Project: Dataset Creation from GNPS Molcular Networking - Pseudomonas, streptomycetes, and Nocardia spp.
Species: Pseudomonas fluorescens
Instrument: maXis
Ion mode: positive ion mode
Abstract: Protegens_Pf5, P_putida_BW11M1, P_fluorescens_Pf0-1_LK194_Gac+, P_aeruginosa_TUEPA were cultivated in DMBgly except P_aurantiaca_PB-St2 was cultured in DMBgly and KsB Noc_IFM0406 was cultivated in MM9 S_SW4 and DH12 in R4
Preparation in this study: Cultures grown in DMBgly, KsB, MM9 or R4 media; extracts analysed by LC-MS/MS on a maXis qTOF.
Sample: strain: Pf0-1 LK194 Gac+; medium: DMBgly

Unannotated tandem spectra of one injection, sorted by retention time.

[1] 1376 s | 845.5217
TOP at m/z 845.524.

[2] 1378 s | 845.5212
TOP at m/z 845.525.

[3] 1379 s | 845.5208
LOW at m/z 89.060, 133.087, 255.231, 324.216, 592.538.
TOP at m/z 845.524.

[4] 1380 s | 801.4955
LOW at m/z 86.096, 89.059, 133.086, 188.072, 217.098, 244.093, 255.233, 256.228, 284.222, 527.306, 640.394.
TOP at m/z 801.498.

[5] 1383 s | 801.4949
LOW at m/z 801.826.
TOP at m/z 801.498.

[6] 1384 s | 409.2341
LOW at m/z 57.070, 89.059, 126.102, 189.045, 196.085, 211.088, 211.131, 223.095, 233.191, 251.127, 253.145, 259.088, 277.096, 278.102, 279.157, 298.171, 303.111, 310.307, 315.111, 321.123, 341.238, 365.149, 370.194, 373.225, 387.223, 390.344, 396.292.
MID at m/z 233.069, 297.168, 309.299, 325.199.
HIGH at m/z 308.295.
TOP at m/z 409.236.

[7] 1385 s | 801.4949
LOW at m/z 801.819.
TOP at m/z 801.498.

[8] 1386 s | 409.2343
LOW at m/z 89.059, 121.065, 233.071, 251.127, 253.143, 277.095, 298.171, 310.306, 321.122, 337.322, 365.148, 373.228, 380.365, 387.222, 390.350, 396.290.
MID at m/z 126.103, 223.095, 325.198, 379.333.
HIGH at m/z 297.167, 309.299.
TOP at m/z 308.295, 409.236.

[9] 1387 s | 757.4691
TOP at m/z 757.472.

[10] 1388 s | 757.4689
LOW at m/z 757.794.
TOP at m/z 757.472.

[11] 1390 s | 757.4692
LOW at m/z 757.793.
TOP at m/z 757.472.

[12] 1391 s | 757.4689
LOW at m/z 757.786.
TOP at m/z 757.472.

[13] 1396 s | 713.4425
LOW at m/z 86.097, 256.228.
TOP at m/z 713.445.

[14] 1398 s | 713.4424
LOW at m/z 86.097, 256.228.
TOP at m/z 713.445.

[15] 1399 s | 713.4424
LOW at m/z 86.096, 256.228.
TOP at m/z 713.445.

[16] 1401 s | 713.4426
LOW at m/z 86.096.
TOP at m/z 713.446.

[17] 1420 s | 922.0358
LOW at m/z 227.201, 258.110, 284.258, 312.255, 441.297, 447.258, 529.373, 569.352, 668.423, 669.429, 701.397, 701.898, 765.920, 781.505, 782.509, 915.050.
TOP at m/z 922.040.

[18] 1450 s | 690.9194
LOW at m/z 173.129, 220.138, 529.300, 609.351, 628.382, 643.386.
MID at m/z 87.100, 201.124, 242.212, 257.231, 270.207, 285.226, 311.172, 314.208, 332.218, 343.162, 399.250, 416.276, 424.256, 445.303, 456.246, 514.324, 528.312, 584.305, 598.381, 624.372, 627.380, 642.383, 653.326.
HIGH at m/z 219.134, 244.093, 527.308, 626.377.
TOP at m/z 86.096, 256.228, 284.222.

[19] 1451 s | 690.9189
LOW at m/z 87.100, 132.102, 173.129, 220.138, 242.150, 314.208, 424.256, 445.302, 529.301, 584.304, 598.381, 609.349, 624.372, 628.382, 643.386.
MID at m/z 201.124, 257.231, 285.226, 311.172, 332.218, 343.161, 399.249, 416.276, 456.246, 514.324, 527.308, 528.311, 627.380, 642.382, 653.326.
HIGH at m/z 219.134, 244.093, 626.377.
TOP at m/z 86.096, 256.227, 284.222.

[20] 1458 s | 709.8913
LOW at m/z 219.135, 244.093, 257.231, 284.223, 285.225, 446.746, 447.246, 501.770, 502.265, 511.277, 511.777, 527.309, 530.294, 559.775, 568.789, 569.291, 626.376, 636.831, 637.331, 640.392, 644.352, 644.847, 653.855, 654.357, 680.336, 695.896, 700.891, 701.387, 701.888, 702.388.
MID at m/z 86.097, 256.227, 510.775, 568.288, 653.354.
TOP at m/z 709.896.

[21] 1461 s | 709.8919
LOW at m/z 219.134, 244.093, 257.231, 285.225, 399.249, 446.745, 447.246, 502.263, 511.277, 511.776, 527.308, 568.790, 569.292, 626.376, 636.831, 640.391, 644.350, 645.837, 653.855, 654.358, 664.363, 680.334, 695.898, 696.399, 700.891, 701.387, 701.889, 702.386, 707.456.
MID at m/z 86.096, 256.228, 284.222, 510.775, 568.288, 653.354.
TOP at m/z 709.895.

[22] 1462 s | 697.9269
LOW at m/z 87.100, 173.129, 220.138, 242.150, 314.208, 343.162, 424.256, 529.302, 536.306, 624.372, 627.379, 643.387, 665.367, 667.341.
MID at m/z 201.124, 219.134, 244.093, 257.231, 285.226, 311.172, 332.218, 357.177, 399.250, 416.276, 470.261, 514.324, 527.308, 528.311, 626.377, 640.392, 641.396, 642.384, 664.365.
TOP at m/z 86.097, 256.228, 284.223.

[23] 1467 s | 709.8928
LOW at m/z 219.134, 244.093, 257.231, 285.226, 357.177, 399.250, 446.746, 502.264, 511.276, 511.779, 527.308, 568.790, 569.291, 636.832, 640.393, 651.358, 653.357, 653.855, 660.864, 661.364, 664.364, 666.320, 695.898, 696.399, 700.890, 701.388, 701.888, 702.390.
MID at m/z 86.097, 256.228, 284.222, 510.775, 568.289, 660.362, 707.456.
TOP at m/z 709.896.

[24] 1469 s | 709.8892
LOW at m/z 86.096, 244.093, 257.231, 285.226, 357.178, 399.250, 416.277, 446.746, 447.248, 501.771, 502.264, 511.276, 511.778, 527.309, 568.789, 569.291, 636.830, 640.393, 645.836, 651.356, 660.864, 661.365, 666.323, 695.897, 696.400, 700.891, 701.386, 701.888, 702.387.
MID at m/z 256.228, 284.222, 510.775, 568.288, 660.361, 707.456.
TOP at m/z 709.896.

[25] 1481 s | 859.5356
LOW at m/z 86.096, 244.093, 256.228, 284.223, 285.227, 527.307, 529.373, 640.394, 709.893.
TOP at m/z 859.539.

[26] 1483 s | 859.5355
LOW at m/z 86.096, 201.124, 205.119, 219.137, 244.092, 256.228, 257.232, 284.223, 285.226, 357.177, 527.309, 529.373, 640.392, 709.897.
TOP at m/z 859.539.

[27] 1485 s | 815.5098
LOW at m/z 86.096, 89.060.
TOP at m/z 815.513.

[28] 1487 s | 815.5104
LOW at m/z 815.845.
TOP at m/z 815.513.

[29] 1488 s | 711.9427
MID at m/z 132.102, 173.128, 201.124, 220.138, 242.150, 256.228, 279.170, 284.223, 285.262, 311.172, 313.257, 332.219, 355.234, 372.226, 383.230, 424.255, 427.282, 444.308, 445.310, 470.261, 496.314, 556.344, 667.342, 669.428, 709.897, 710.399.
HIGH at m/z 244.093, 296.197, 357.177, 371.223, 555.339, 668.424.
TOP at m/z 86.096, 219.134, 284.259, 312.254.

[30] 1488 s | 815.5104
TOP at m/z 815.513.

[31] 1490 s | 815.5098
TOP at m/z 815.513.

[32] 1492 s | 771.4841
LOW at m/z 86.096, 256.227.
TOP at m/z 771.487.

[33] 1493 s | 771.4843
LOW at m/z 771.805.
TOP at m/z 771.487.

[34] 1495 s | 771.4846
LOW at m/z 771.806.
TOP at m/z 771.487.

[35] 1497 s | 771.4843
LOW at m/z 771.806.
TOP at m/z 771.487.

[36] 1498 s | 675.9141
LOW at m/z 220.138, 383.230, 529.297.
MID at m/z 201.124, 213.205, 227.176, 241.199, 242.150, 245.096, 268.227, 296.198, 311.172, 312.157, 314.208, 332.219, 355.225, 356.226, 357.177, 372.250, 373.251, 424.256, 445.302, 470.262, 484.285, 514.324, 568.371, 597.370, 642.384, 667.342.
HIGH at m/z 212.201, 219.135, 483.282, 596.367.
TOP at m/z 86.096, 240.196, 244.093.

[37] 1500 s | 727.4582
LOW at m/z 86.097, 244.092, 256.228, 591.534.
TOP at m/z 727.461.

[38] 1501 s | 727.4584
LOW at m/z 86.096.
TOP at m/z 727.461.

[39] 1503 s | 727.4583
LOW at m/z 86.097.
TOP at m/z 727.461.

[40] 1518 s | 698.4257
LOW at m/z 87.100, 173.129, 242.150, 296.197, 314.208, 496.313, 624.372, 627.380, 643.386, 667.343.
MID at m/z 201.124, 244.093, 257.231, 285.226, 311.172, 332.219, 343.161, 357.177, 399.250, 416.277, 424.257, 445.302, 470.261, 514.325, 528.312, 626.377, 641.395, 642.384, 655.372, 698.418.
HIGH at m/z 219.134, 527.309, 640.393.
TOP at m/z 86.096, 256.228, 284.223.
